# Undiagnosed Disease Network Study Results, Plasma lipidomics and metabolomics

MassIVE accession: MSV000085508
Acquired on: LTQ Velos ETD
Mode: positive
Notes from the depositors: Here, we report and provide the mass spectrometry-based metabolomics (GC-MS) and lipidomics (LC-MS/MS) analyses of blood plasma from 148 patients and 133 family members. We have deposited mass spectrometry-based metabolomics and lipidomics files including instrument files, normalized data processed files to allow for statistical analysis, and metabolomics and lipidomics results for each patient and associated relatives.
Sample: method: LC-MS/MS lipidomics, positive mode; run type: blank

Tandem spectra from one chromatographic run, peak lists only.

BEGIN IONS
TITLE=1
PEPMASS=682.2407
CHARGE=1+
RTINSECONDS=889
207.071 13
277.083 34
295.077 25
355.091 51
371.152 43
445.179 34
577.039 26
596.998 15
626.380 15
646.314 33
647.165 100
664.526 10
665.384 11
673.588 14
END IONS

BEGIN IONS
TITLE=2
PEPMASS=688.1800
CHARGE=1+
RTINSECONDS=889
223.064 38
224.063 12
225.057 13
267.000 14
281.052 33
282.052 15
283.047 19
285.012 20
286.008 13
299.061 16
341.016 12
355.070 100
356.069 51
357.067 88
END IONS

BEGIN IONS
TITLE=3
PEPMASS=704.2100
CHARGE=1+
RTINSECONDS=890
223.064 42
225.046 24
281.051 30
285.009 22
299.060 28
341.018 47
342.018 23
343.015 47
355.070 84
356.071 62
357.067 100
359.029 39
361.024 27
431.086 27
END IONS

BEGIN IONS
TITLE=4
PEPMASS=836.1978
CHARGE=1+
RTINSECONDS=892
355.056 18
429.089 16
505.059 15
562.934 29
579.091 14
653.092 27
750.849 11
751.625 10
776.588 18
799.828 17
801.024 100
817.951 14
818.674 17
819.573 11
END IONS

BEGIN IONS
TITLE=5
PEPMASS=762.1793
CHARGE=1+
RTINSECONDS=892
149.045 35
184.074 26
221.085 13
223.064 25
281.051 29
299.063 15
328.834 25
355.069 41
400.984 100
415.036 18
418.994 25
475.002 33
489.057 15
534.974 14
END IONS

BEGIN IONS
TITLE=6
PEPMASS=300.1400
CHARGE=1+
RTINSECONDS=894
106.066 13
128.059 10
151.009 10
182.233 12
194.091 35
211.196 11
212.076 10
227.130 9
229.184 11
241.110 12
265.178 18
281.303 14
282.248 71
283.129 100
END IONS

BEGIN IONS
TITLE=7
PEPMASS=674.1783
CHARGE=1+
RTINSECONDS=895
147.065 15
149.045 32
207.033 15
223.064 100
225.043 34
266.998 20
281.051 80
285.009 32
299.062 51
341.017 31
355.070 78
359.028 25
417.087 14
475.003 28
END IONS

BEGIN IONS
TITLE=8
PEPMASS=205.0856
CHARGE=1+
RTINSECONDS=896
204.941 7
205.017 19
205.051 10
205.086 100
205.122 63
205.159 41
205.195 35
END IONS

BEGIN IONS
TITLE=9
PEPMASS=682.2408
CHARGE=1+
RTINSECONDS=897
163.059 19
207.033 39
225.044 100
237.079 95
238.080 47
277.111 76
281.049 25
313.303 17
331.880 19
355.069 58
514.242 65
570.304 99
612.763 18
626.360 27
END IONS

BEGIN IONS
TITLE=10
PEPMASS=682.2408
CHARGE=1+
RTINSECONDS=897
236.989 17
277.028 36
295.140 18
354.992 45
371.007 49
445.007 22
570.332 15
625.541 23
626.320 96
646.314 31
647.125 100
648.407 20
664.667 17
673.272 20
END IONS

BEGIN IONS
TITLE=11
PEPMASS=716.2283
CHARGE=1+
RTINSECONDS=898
149.045 10
221.084 4
223.064 13
225.043 9
237.079 63
266.999 13
281.051 25
285.010 23
299.062 16
341.017 47
355.070 100
359.028 31
371.101 5
429.088 16
END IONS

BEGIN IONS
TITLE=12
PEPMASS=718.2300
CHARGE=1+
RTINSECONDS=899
149.045 21
237.079 97
238.079 27
239.076 29
281.051 30
285.010 27
341.017 38
343.015 45
355.070 83
356.070 51
357.067 100
359.028 27
361.026 35
431.088 21
END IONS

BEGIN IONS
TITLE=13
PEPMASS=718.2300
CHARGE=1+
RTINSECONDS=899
355.016 16
357.026 18
371.089 18
373.055 24
429.030 49
430.020 36
431.024 99
445.029 20
446.087 13
447.049 40
653.022 16
668.205 24
669.077 100
683.049 71
END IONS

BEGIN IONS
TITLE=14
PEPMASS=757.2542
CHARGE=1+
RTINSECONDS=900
430.898 33
629.357 24
667.994 23
671.309 55
672.119 60
695.784 33
696.713 41
697.488 30
698.922 28
699.597 33
721.044 37
738.824 81
739.586 100
747.595 27
END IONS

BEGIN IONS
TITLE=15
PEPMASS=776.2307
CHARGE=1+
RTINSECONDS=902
222.995 8
281.038 32
296.943 13
354.978 29
371.045 50
428.978 52
430.093 8
431.051 20
444.962 41
503.020 66
519.016 15
691.322 13
740.384 26
741.095 100
END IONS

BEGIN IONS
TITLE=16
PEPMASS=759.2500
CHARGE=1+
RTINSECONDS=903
184.106 52
355.181 56
389.714 70
473.361 34
503.170 88
504.263 90
614.623 41
615.558 35
625.600 80
659.480 100
697.604 47
698.553 62
701.124 48
741.371 41
END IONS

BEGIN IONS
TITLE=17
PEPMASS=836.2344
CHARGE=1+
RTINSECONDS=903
267.007 7
281.004 21
298.983 4
341.066 10
355.028 100
371.076 15
429.028 35
445.101 13
503.036 37
576.273 3
577.079 22
798.824 16
799.961 4
800.970 8
END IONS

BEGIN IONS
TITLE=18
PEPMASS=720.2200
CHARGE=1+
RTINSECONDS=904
357.023 15
373.098 22
429.127 13
430.078 17
431.117 83
432.086 51
433.054 53
447.076 28
448.112 21
449.070 28
655.145 12
670.229 26
671.159 100
685.146 62
END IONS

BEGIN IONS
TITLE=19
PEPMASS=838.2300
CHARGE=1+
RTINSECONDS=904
280.934 23
354.962 100
356.056 32
356.991 63
428.972 22
430.000 24
431.075 27
502.974 13
504.148 19
505.108 29
576.916 13
578.039 14
578.968 27
800.988 26
END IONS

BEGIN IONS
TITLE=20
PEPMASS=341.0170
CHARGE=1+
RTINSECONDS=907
208.880 4
281.164 5
323.073 12
324.997 100
326.073 41
END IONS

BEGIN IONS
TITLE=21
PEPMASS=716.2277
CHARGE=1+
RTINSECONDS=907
149.045 11
207.032 4
221.085 5
223.064 11
225.043 7
237.079 60
266.999 12
281.051 26
285.010 22
299.062 19
341.018 41
355.070 100
359.029 31
429.088 15
END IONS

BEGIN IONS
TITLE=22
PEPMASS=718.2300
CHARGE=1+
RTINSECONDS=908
237.079 81
238.080 19
239.076 32
281.050 26
285.010 25
341.017 36
342.016 22
343.016 30
355.069 87
356.070 35
357.068 100
359.030 21
361.025 29
431.088 20
END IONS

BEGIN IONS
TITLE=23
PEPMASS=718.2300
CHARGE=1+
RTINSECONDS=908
355.064 16
357.025 17
371.141 11
373.038 23
429.016 44
430.013 41
430.997 100
445.102 17
446.077 20
447.063 35
652.920 16
668.273 19
669.062 94
683.022 58
END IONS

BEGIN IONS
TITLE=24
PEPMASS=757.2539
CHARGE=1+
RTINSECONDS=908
325.270 33
422.250 27
453.250 22
480.765 14
545.174 23
627.645 20
659.508 37
662.191 32
668.878 27
672.127 100
676.464 26
683.671 16
697.478 46
738.691 59
END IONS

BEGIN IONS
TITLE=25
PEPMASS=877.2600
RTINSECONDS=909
519.377 14
603.490 17
645.507 11
737.608 15
758.634 9
791.530 12
792.190 21
816.770 10
817.596 13
818.587 12
839.954 12
841.633 15
859.506 100
860.542 20
END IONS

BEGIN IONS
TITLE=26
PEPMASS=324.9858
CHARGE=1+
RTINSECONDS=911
122.987 16
136.976 6
157.033 6
165.089 7
193.058 6
209.080 16
251.129 10
264.933 20
267.148 21
279.225 13
289.192 17
290.045 9
306.278 25
307.154 100
END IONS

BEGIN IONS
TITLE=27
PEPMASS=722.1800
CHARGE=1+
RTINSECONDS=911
277.253 1
393.028 1
434.881 1
485.454 1
491.915 1
598.605 1
624.672 1
635.704 1
658.441 1
722.185 100
END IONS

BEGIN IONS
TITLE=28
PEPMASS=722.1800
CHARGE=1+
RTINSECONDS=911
375.094 17
431.109 21
432.122 21
433.138 65
435.196 22
447.105 17
449.139 17
637.226 22
657.105 18
664.553 17
672.978 100
687.095 46
703.927 23
705.400 78
END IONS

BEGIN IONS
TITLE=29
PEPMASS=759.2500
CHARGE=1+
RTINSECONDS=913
183.939 83
281.079 85
411.216 43
486.168 34
581.504 36
599.443 28
670.942 30
674.315 100
675.013 49
696.577 26
697.349 25
699.176 46
714.794 35
741.664 76
END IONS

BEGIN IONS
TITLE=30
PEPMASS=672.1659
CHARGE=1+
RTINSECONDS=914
149.045 13
221.084 11
223.064 63
225.043 20
266.998 11
281.051 66
285.009 24
299.061 45
341.018 22
344.976 12
355.070 100
359.028 16
415.038 13
460.952 13
END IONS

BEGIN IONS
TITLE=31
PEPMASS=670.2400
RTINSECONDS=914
221.085 9
223.063 8
266.997 6
281.052 20
285.009 8
297.084 5
299.059 6
341.018 10
355.070 100
357.150 6
359.030 7
400.983 6
415.030 5
429.082 7
END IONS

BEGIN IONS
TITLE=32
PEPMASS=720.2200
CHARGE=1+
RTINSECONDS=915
357.128 18
371.152 23
375.205 18
430.123 22
431.169 77
432.135 63
433.143 67
446.205 24
447.107 29
448.186 23
449.196 22
669.999 42
671.059 100
685.110 53
END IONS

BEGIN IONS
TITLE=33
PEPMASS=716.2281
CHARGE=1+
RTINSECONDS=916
149.045 11
221.084 7
223.064 12
225.044 8
237.079 73
266.999 11
281.051 28
285.010 26
299.062 21
311.098 3
341.018 45
355.070 100
359.029 32
429.089 13
END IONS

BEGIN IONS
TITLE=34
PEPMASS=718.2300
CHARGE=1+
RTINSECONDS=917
355.158 24
357.106 17
371.169 23
373.130 14
429.058 53
430.149 30
431.084 85
445.244 21
446.103 16
447.130 47
653.184 14
667.845 17
669.134 100
683.122 76
END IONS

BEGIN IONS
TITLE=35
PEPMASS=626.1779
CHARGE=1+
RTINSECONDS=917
207.031 11
223.063 100
225.043 28
281.051 82
285.010 12
295.066 18
297.082 14
299.061 58
300.832 7
313.079 11
328.834 11
355.069 51
369.085 82
371.161 12
END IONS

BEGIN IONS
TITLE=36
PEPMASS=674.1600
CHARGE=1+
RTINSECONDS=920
223.064 81
224.065 22
225.045 34
281.051 66
282.053 30
283.048 51
299.061 54
300.061 20
301.059 32
355.070 90
356.070 39
357.067 100
417.032 17
462.948 17
END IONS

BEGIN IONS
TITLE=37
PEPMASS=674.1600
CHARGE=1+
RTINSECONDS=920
341.041 30
342.134 19
343.131 46
355.086 89
356.094 52
357.087 100
359.040 14
371.159 29
372.068 19
373.121 38
417.093 21
655.130 22
656.402 12
657.316 15
END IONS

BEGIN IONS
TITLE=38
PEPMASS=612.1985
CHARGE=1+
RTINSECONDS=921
149.045 6
207.030 5
223.063 35
225.043 11
266.998 12
281.051 59
285.009 25
297.081 6
299.061 39
341.017 12
355.069 100
357.069 6
357.146 15
359.026 7
END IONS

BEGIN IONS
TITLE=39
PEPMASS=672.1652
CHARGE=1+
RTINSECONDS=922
149.045 10
207.032 8
223.064 65
225.043 22
266.998 12
281.051 76
285.009 21
299.061 48
341.018 23
344.977 10
355.070 100
359.028 16
415.037 15
460.953 8
END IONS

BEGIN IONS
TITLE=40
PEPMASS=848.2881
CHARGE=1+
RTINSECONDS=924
281.051 32
371.115 31
429.109 60
445.038 28
503.001 100
575.046 24
739.620 15
741.011 89
763.043 41
787.780 16
797.030 50
812.992 29
829.841 27
831.774 16
END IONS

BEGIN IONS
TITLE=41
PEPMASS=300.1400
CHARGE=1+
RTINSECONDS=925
102.062 6
116.112 7
153.055 8
167.908 7
175.800 7
176.985 8
211.108 14
220.137 8
228.135 16
254.211 13
272.279 10
276.975 6
282.254 39
283.160 100
END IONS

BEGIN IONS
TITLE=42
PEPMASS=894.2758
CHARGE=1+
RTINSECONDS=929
355.090 45
371.097 38
428.979 73
445.048 100
446.966 76
503.049 49
562.984 37
745.591 42
799.098 37
808.895 81
809.815 66
864.262 52
875.827 90
876.652 76
END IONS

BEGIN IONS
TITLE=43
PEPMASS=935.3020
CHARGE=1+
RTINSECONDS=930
557.329 56
686.499 45
736.967 45
799.319 98
850.038 100
850.729 44
853.572 59
872.587 44
874.472 75
877.580 94
907.402 52
916.786 73
917.651 99
918.461 82
END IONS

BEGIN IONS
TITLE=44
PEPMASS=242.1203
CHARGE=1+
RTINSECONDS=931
80.977 4
86.089 4
92.114 4
111.023 6
123.029 4
182.059 61
196.124 12
197.985 8
199.952 16
201.011 10
212.021 4
214.187 6
224.235 100
225.090 44
END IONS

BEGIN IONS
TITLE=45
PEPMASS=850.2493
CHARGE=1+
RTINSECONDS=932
94.973 4
149.045 12
221.084 8
223.063 16
225.044 7
266.999 15
281.051 32
285.010 28
299.061 15
341.018 37
355.070 100
359.029 20
429.089 9
642.692 4
END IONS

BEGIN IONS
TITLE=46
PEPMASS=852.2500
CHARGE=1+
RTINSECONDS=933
280.936 8
354.983 41
355.994 20
356.979 30
371.018 12
372.021 8
373.049 9
431.034 10
445.053 12
447.040 10
505.002 9
578.970 11
815.785 17
816.999 100
END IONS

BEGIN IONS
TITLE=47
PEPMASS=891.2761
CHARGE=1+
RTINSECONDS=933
195.124 31
520.286 36
585.406 28
587.435 26
699.759 26
718.689 46
758.675 42
792.470 31
805.612 100
806.243 27
831.020 51
831.667 35
872.985 41
874.039 48
END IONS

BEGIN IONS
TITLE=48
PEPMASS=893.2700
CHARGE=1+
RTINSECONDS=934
282.145 30
506.088 33
541.114 32
605.009 27
665.383 27
680.638 30
698.554 26
761.033 34
771.952 26
802.146 37
806.062 27
807.782 100
820.433 43
851.623 46
END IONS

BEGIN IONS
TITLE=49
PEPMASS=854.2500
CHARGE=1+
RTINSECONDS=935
355.101 29
356.094 23
357.080 46
358.124 19
359.049 14
371.040 11
373.073 18
431.061 13
447.108 16
448.084 9
505.112 16
817.148 11
818.511 49
819.181 100
END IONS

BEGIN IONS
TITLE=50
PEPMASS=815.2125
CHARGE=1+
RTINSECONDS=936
280.919 21
354.947 34
559.134 8
645.732 11
699.498 13
727.459 16
730.025 28
751.993 9
753.761 19
755.508 21
756.750 9
779.512 13
796.596 100
797.326 43
END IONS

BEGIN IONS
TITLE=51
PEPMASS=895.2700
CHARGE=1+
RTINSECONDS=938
301.225 30
356.137 15
374.767 20
430.160 71
446.097 18
449.055 100
451.105 61
543.115 67
586.213 47
617.280 16
636.649 18
821.672 14
834.442 21
877.431 34
END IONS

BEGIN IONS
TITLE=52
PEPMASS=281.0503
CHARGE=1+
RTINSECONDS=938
150.039 29
151.074 21
179.141 17
193.013 21
205.893 32
206.933 78
217.107 14
219.163 16
221.085 31
245.252 19
263.196 100
264.261 15
265.046 31
267.055 48
END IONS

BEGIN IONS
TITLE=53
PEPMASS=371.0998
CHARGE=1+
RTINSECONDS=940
149.045 7
266.999 59
268.978 3
281.051 11
285.009 100
299.061 6
339.037 4
355.069 89
END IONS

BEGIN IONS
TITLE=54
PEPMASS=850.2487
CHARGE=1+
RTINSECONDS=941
149.045 11
223.063 17
225.045 7
266.998 16
281.051 39
285.010 24
299.062 15
341.017 38
355.069 100
359.028 27
409.221 7
429.087 11
519.349 7
740.044 7
END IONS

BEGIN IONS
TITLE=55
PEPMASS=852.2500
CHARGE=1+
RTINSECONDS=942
281.078 11
355.111 37
356.127 19
357.065 23
373.242 9
429.139 9
431.103 10
445.196 11
447.211 11
505.127 12
579.147 9
801.198 8
816.040 15
817.170 100
END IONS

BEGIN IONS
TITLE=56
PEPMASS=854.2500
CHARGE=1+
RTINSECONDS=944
354.973 19
356.191 24
357.131 48
358.104 22
359.013 24
373.033 17
374.050 11
431.171 14
447.156 18
448.130 10
505.127 16
506.130 11
818.665 78
819.304 100
END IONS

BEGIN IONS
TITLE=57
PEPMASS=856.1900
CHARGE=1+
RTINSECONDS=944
357.023 27
358.109 16
359.055 18
373.143 9
447.275 9
449.140 9
819.939 14
821.073 100
END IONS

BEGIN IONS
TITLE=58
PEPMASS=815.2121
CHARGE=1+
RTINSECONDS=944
281.095 11
355.115 100
501.593 8
617.791 10
667.394 13
724.281 10
729.182 12
730.034 10
738.351 14
756.381 10
759.238 12
771.017 11
797.022 40
797.708 42
END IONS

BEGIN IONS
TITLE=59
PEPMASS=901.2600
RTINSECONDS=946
341.013 45
381.096 37
402.133 33
601.610 34
707.483 42
742.464 48
804.715 34
809.881 31
816.285 36
841.143 100
842.077 49
882.663 84
883.655 54
892.568 31
END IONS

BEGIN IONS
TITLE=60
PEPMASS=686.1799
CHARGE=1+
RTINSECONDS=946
149.045 4
207.032 7
223.064 54
225.043 17
266.999 13
281.051 48
285.010 21
297.083 5
299.062 32
341.018 16
355.070 100
359.029 11
371.101 4
429.089 15
END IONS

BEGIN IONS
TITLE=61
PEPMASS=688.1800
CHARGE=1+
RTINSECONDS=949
223.064 78
224.064 19
225.048 31
281.051 56
282.051 23
283.048 37
285.010 25
287.006 17
299.061 33
301.059 22
355.069 84
356.070 48
357.067 100
431.086 16
END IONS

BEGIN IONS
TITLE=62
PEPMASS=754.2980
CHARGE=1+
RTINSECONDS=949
281.141 4
355.030 86
371.024 10
577.148 8
591.378 3
592.448 19
593.075 100
END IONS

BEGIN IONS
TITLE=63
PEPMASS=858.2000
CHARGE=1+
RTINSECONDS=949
823.142 100
END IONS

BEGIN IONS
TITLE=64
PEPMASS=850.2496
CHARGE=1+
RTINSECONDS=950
223.064 8
266.999 10
281.052 21
285.010 27
299.061 12
301.179 7
341.017 36
355.069 100
359.028 23
429.087 11
558.806 8
599.874 9
608.914 8
797.789 8
END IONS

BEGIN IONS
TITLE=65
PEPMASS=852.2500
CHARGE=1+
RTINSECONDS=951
281.047 18
355.054 57
356.127 19
357.143 37
371.127 13
373.200 20
430.130 16
446.171 13
447.198 16
504.140 13
505.067 16
579.076 14
816.494 39
817.201 100
END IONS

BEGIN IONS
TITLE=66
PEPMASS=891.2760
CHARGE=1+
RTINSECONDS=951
337.308 17
351.283 14
411.275 25
606.566 23
607.349 38
647.716 22
734.824 22
770.630 33
806.276 31
806.999 35
823.803 48
828.140 30
852.885 18
872.099 100
END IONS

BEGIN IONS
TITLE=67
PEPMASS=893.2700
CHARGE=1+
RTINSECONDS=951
360.243 9
483.210 66
564.809 100
572.267 18
619.155 13
647.542 12
663.575 43
807.708 69
808.599 36
816.730 12
828.922 40
833.036 4
876.126 60
END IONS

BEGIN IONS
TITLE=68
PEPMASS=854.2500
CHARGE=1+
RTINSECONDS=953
355.042 12
355.988 20
357.008 51
359.025 11
375.036 11
430.949 19
446.034 14
447.089 11
506.012 15
521.164 12
580.991 17
817.162 10
818.458 50
819.131 100
END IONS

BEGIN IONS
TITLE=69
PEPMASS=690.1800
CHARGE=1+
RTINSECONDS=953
223.064 48
224.064 29
225.059 40
281.051 30
282.052 26
283.048 50
287.006 20
301.059 26
343.015 18
355.069 30
356.070 34
357.067 100
358.068 42
359.065 45
END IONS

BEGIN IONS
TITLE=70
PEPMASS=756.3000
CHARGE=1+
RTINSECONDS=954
355.062 28
356.094 24
357.053 45
373.174 5
578.078 3
579.072 5
593.921 28
595.049 100
END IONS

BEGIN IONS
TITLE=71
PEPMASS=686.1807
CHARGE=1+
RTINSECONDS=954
207.032 6
223.064 51
225.043 16
266.999 10
281.051 47
285.010 17
297.082 5
299.062 31
341.018 13
355.070 100
359.029 9
371.101 5
429.088 15
END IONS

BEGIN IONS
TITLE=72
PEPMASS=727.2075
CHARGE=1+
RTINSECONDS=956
251.093 27
355.110 33
421.264 34
463.299 35
489.238 56
591.061 38
597.775 29
641.221 73
642.154 83
651.211 33
655.038 38
667.328 63
709.127 100
710.144 36
END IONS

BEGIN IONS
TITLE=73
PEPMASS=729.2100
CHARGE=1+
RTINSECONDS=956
308.338 9
491.009 9
549.949 11
592.988 10
644.289 22
645.295 9
663.114 13
669.488 10
671.731 10
686.809 8
693.167 23
698.490 9
703.205 10
711.345 100
END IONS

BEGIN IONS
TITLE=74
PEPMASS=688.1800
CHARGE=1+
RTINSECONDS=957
223.064 83
224.063 17
225.056 29
281.051 58
282.051 26
283.048 35
285.009 17
299.061 39
301.060 24
355.070 90
356.070 49
357.067 100
429.089 13
431.086 25
END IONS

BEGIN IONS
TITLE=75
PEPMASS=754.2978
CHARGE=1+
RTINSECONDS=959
355.058 65
371.189 9
577.121 6
591.869 8
593.118 100
669.091 8
694.603 6
737.519 4
END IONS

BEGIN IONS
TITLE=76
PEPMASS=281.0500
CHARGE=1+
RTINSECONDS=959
104.965 11
111.126 7
123.132 11
150.087 11
151.100 11
205.257 18
206.147 21
207.118 57
221.248 8
223.086 9
235.242 21
245.284 25
263.197 100
264.238 10
END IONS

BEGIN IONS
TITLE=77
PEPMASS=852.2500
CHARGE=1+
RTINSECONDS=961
355.004 41
356.061 15
357.042 39
371.058 13
372.068 13
428.971 9
430.982 13
445.039 8
446.101 8
447.121 12
503.030 9
579.087 9
815.688 16
816.986 100
END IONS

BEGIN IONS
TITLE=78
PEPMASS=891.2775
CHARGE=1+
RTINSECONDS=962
336.934 72
338.014 59
411.015 76
411.967 63
486.034 15
632.916 17
634.158 45
671.306 14
805.626 34
806.314 26
855.033 19
856.128 100
872.778 23
873.738 31
END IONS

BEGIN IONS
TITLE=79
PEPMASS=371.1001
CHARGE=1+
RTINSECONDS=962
149.045 7
266.999 60
281.051 13
285.009 100
299.060 8
355.070 49
END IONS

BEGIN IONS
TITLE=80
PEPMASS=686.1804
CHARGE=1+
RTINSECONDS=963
207.032 6
223.064 58
225.043 18
266.999 10
281.051 54
285.010 15
297.082 7
299.061 36
341.018 13
355.070 100
359.028 9
371.101 5
429.088 17
END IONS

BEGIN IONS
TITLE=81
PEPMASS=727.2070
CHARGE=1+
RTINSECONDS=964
355.154 49
451.523 28
590.956 35
595.436 32
606.087 58
633.526 33
641.866 71
642.897 53
664.490 28
666.778 46
667.597 30
708.685 92
709.378 62
710.869 100
END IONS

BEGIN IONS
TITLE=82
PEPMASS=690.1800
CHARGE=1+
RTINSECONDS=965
223.064 56
224.064 27
225.060 47
227.041 17
281.051 33
282.051 19
283.048 50
299.060 20
301.059 33
355.070 24
356.070 27
357.067 100
358.067 48
359.064 35
END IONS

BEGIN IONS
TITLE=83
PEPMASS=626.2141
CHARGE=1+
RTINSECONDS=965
149.045 6
207.033 4
223.064 35
225.043 9
266.999 12
281.051 29
285.010 18
297.082 3
299.062 21
341.018 20
355.070 100
359.029 13
371.101 7
429.088 7
END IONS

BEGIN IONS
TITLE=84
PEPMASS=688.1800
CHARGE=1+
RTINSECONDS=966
223.063 95
224.063 16
225.046 30
225.055 29
281.051 63
282.051 18
283.049 38
285.009 19
299.061 45
301.057 22
355.069 78
356.070 39
357.067 100
431.087 23
END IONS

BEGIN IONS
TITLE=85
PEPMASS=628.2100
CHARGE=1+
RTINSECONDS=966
223.064 40
225.059 17
281.051 23
283.048 19
285.010 17
287.007 13
299.061 14
301.060 14
341.016 13
343.015 18
355.069 54
356.071 38
357.067 100
361.024 13
END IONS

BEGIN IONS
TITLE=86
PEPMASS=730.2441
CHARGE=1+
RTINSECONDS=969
149.045 11
221.084 7
223.064 13
225.043 12
251.094 5
266.999 8
281.051 23
285.010 20
299.061 14
341.018 54
355.070 100
359.029 31
371.099 5
429.088 19
END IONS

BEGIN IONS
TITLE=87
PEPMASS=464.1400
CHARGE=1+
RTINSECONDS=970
147.065 8
149.045 24
151.042 4
225.043 4
308.004 4
324.966 5
326.984 5
341.017 23
342.018 18
343.016 100
359.028 13
360.030 13
361.026 71
431.086 33
END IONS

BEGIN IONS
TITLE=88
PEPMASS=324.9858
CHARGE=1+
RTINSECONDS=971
123.099 15
165.119 10
207.083 16
221.788 7
241.208 12
247.257 18
261.803 11
264.098 12
265.193 34
268.232 13
279.266 9
298.114 13
306.299 75
307.284 100
END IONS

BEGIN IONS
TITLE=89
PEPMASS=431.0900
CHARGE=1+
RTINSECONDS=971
147.066 10
149.045 33
150.044 5
151.042 10
167.055 4
225.043 4
326.984 6
341.018 20
342.018 33
343.015 100
359.028 15
360.029 21
361.026 69
431.087 9
END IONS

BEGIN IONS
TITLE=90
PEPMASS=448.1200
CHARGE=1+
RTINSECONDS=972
147.065 9
149.045 30
150.044 12
151.041 17
226.045 4
227.040 4
327.985 8
342.017 25
343.014 46
344.016 100
360.029 16
361.026 30
362.027 77
432.093 5
END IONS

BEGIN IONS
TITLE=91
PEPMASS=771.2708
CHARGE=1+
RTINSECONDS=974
293.264 35
527.621 32
635.313 61
676.301 41
685.808 44
687.166 49
709.746 32
710.727 58
711.539 31
725.466 35
729.422 40
753.098 45
753.785 100
762.326 33
END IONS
